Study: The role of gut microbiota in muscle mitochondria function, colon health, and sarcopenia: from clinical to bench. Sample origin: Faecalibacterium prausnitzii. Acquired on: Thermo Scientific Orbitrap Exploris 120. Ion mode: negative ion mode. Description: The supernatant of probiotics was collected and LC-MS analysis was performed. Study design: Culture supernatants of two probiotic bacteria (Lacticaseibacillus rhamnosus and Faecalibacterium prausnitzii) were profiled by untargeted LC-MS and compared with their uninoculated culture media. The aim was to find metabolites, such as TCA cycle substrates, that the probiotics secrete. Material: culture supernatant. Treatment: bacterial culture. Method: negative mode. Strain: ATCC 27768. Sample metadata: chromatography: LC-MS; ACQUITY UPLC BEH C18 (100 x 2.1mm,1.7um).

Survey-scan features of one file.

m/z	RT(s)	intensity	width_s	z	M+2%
186.1	77	3.2e6	13	-	-
185.0	78	5.4e6	5	-	-
276.1	79	8.4e6	6	-	-
303.1	79	4.8e6	5	1	-
271.1	79	3.1e6	13	1	-
312.1	79	3.3e7	6	1	-
314.1	79	1.1e7	6	1	2
279.0	79	9.9e6	5	1	-
327.1	84	9.1e6	5	-	-
236.1	84	7.3e6	9	1	4
171.0	84	3.7e6	2	-	-
329.1	84	3.3e6	5	1	-
281.1	85	1.5e7	5	1	-
283.1	85	4.8e6	5	1	-
92.9	86	3.8e6	16	-	-
358.1	86	3.7e6	7	1	-
161.0	87	7.7e6	10	1	-
135.0	88	5.1e7	6	1	-
171.0	88	1.1e7	4	1	-
173.0	88	4.0e6	6	-	-
326.1	88	4.7e6	5	-	-
240.0	90	5.9e6	4	1	-
233.1	103	1.4e7	5	1	-
236.1	103	1.1e7	3	1	6
192.1	104	2.9e7	3	1	4
257.1	104	7.7e6	3	1	-
277.2	104	4.7e6	3	1	-
269.1	105	6.4e7	5	1	-
206.1	105	4.0e7	3	1	-
202.1	105	3.5e7	3	1	3
185.0	105	3.1e7	3	-	-
271.1	105	2.3e7	5	1	29
241.1	105	1.3e7	3	1	-
188.1	105	6.0e6	4	1	14
287.1	105	4.3e6	3	1	-
75.0	105	3.6e6	5	-	-
227.0	105	3.6e6	3	1	-
303.1	105	3.4e6	3	1	-
309.1	105	2.7e7	3	1	-
161.0	105	1.2e7	7	1	-
311.1	105	9.0e6	3	-	-
87.0	105	4.7e6	16	-	-
198.0	105	4.4e6	3	-	-
249.1	105	3.6e6	3	-	-
133.1	106	8.0e7	4	1	1
328.2	106	1.9e7	4	1	2
159.0	106	1.7e7	3	1	-
103.0	106	1.6e7	4	1	-
326.1	107	3.2e7	5	1	-
290.1	107	1.3e7	5	1	-
243.1	107	1.2e7	7	-	-
220.1	107	8.5e6	3	1	17
527.3	108	5.4e6	6	1	7
177.0	108	4.0e6	5	1	-
181.0	108	4.5e6	4	-	-
129.0	109	3.9e6	3	-	-
263.1	110	1.8e7	3	1	-
422.2	110	1.2e7	3	1	-
250.1	110	1.1e7	3	1	8
458.1	110	5.4e6	4	1	27
158.1	110	2.5e7	4	-	-
335.1	110	5.6e6	5	1	-
192.0	111	1.2e8	5	1	5
261.1	111	3.4e7	4	1	-
114.1	111	1.7e7	6	-	-
385.1	111	5.4e6	5	1	11
299.1	111	4.5e6	5	1	-
215.0	112	2.8e7	7	1	-
217.0	112	9.8e6	7	1	-
179.1	112	7.5e6	7	-	-
388.2	113	2.2e7	3	1	-
183.1	113	1.2e7	3	-	-
424.2	113	8.2e6	3	1	-
581.2	113	5.4e6	3	1	7
316.2	113	4.3e6	5	1	-
372.1	113	4.1e6	5	1	-
266.1	113	4.0e6	3	1	-
113.0	113	3.9e6	13	-	-
176.0	114	1.3e7	3	-	-
229.1	114	1.2e7	4	-	-
231.1	114	4.8e6	3	-	-
188.1	114	4.3e6	7	1	-
101.0	114	3.0e6	18	-	-
172.1	115	3.3e7	3	1	-
130.1	115	4.0e6	4	-	-
245.1	115	3.6e6	5	-	-
312.2	116	9.4e6	5	1	-
159.0	116	1.8e7	3	1	-
327.1	116	9.4e6	3	1	-
170.1	116	3.5e6	4	-	-
354.2	117	1.9e7	4	1	-
98.0	117	1.4e7	23	-	-
390.2	117	9.9e6	3	1	30
177.0	117	4.0e6	7	-	-
190.1	118	4.4e7	3	1	-
259.1	118	7.1e6	4	1	-
229.2	119	1.2e8	4	1	1
207.1	119	2.2e7	4	1	-
388.2	119	1.1e7	3	-	-
424.2	119	4.2e6	3	-	-
372.2	120	7.7e6	3	1	-
408.1	120	3.4e6	3	1	-
162.0	121	8.8e6	3	-	-
148.0	121	6.8e6	4	-	-
302.2	121	5.4e6	3	1	-
425.2	122	5.4e6	5	-	-
406.1	122	5.4e6	3	1	-
170.1	122	5.1e6	4	1	-
247.1	123	2.8e7	3	1	4
354.2	124	2.0e7	4	1	2
390.2	124	1.0e7	3	1	-
392.2	124	3.3e6	3	1	-
326.2	125	3.9e6	3	-	-
190.0	126	1.3e7	3	1	-
159.0	126	9.0e6	3	-	-
176.1	126	4.7e6	5	-	-
342.1	126	3.2e6	3	1	-
144.0	126	3.0e6	6	1	25
151.0	126	1.0e8	4	1	-
372.2	126	1.1e7	3	1	-
364.2	126	3.9e6	3	1	18
340.2	127	7.5e6	3	1	-
328.2	127	4.9e6	3	1	-
160.0	127	4.7e6	3	-	-
259.1	127	3.8e6	7	1	-
374.2	128	6.2e6	3	1	26
445.2	128	4.7e6	3	1	-
417.2	128	1.5e7	3	1	-
293.2	128	1.4e7	5	1	2
300.2	128	6.1e6	5	1	-
235.1	128	3.4e6	3	1	-
344.2	129	7.3e6	4	1	-
634.3	130	4.7e6	3	1	8
314.2	130	3.2e6	3	1	-
503.3	130	5.3e6	4	1	6
265.1	131	1.0e7	3	1	-
556.3	131	5.9e6	4	1	6
275.1	132	6.2e7	3	1	-
215.1	132	2.8e7	3	1	-
551.2	132	1.3e7	3	1	-
616.3	132	9.1e6	3	1	7
340.2	133	3.5e7	3	1	2
376.2	133	7.4e6	3	1	-
178.0	133	4.3e6	3	-	-
144.1	133	4.0e6	3	-	-
519.2	133	3.8e6	3	1	-
681.4	133	3.3e6	3	1	-
89.0	134	6.6e8	4	1	1
187.0	134	7.1e7	4	1	1
186.0	134	1.9e7	4	-	-
122.0	134	4.4e6	3	-	-
221.0	134	4.1e6	5	-	-
279.1	134	6.2e6	6	-	-
409.2	134	6.2e6	4	1	-
229.1	134	5.8e6	4	1	-
425.2	134	4.5e6	8	1	-
402.1	134	3.9e6	3	1	-
213.1	136	1.1e7	3	1	-
489.3	136	5.6e6	6	1	-
330.2	136	1.2e7	6	1	-
286.2	136	6.2e6	5	1	-
222.1	136	4.2e6	3	-	-
164.1	137	5.2e6	3	-	-
572.3	137	3.2e6	3	1	-
241.1	138	1.9e8	3	1	1
483.2	138	5.6e7	3	1	4
150.0	138	6.8e6	3	-	-
155.0	138	5.6e6	3	1	-
745.4	138	5.0e6	3	1	11
197.1	138	3.3e6	3	1	-
314.1	138	1.7e7	3	1	-
265.1	138	6.4e6	3	1	-
556.2	138	4.9e6	3	1	-
227.1	139	1.5e7	5	1	-
887.5	140	6.5e6	6	1	18
103.0	141	4.6e6	3	-	-
326.2	142	3.1e7	3	1	-
235.1	142	1.0e7	4	1	-
362.1	142	5.1e6	3	1	26
558.3	142	4.6e6	3	1	-
653.4	142	4.4e6	3	1	-
201.1	142	4.5e7	4	1	-
586.3	142	1.3e7	3	1	8
259.1	143	7.8e7	3	1	9
231.1	143	5.5e7	4	1	-
519.2	143	2.5e7	3	1	9
572.2	143	1.2e7	3	1	6
221.1	143	1.2e7	3	-	-
305.1	143	8.5e6	3	1	-
491.2	143	6.5e6	3	1	-
634.3	143	3.8e6	4	1	8
312.2	144	1.5e7	3	1	-
316.2	144	5.7e6	7	1	-
251.1	144	4.8e6	3	1	-
544.3	144	3.1e6	3	1	-
286.2	144	1.1e7	4	1	-
346.1	144	3.0e6	3	-	-
130.1	146	5.1e6	5	-	-
222.0	147	3.5e6	6	-	-
227.1	148	1.4e8	4	1	-
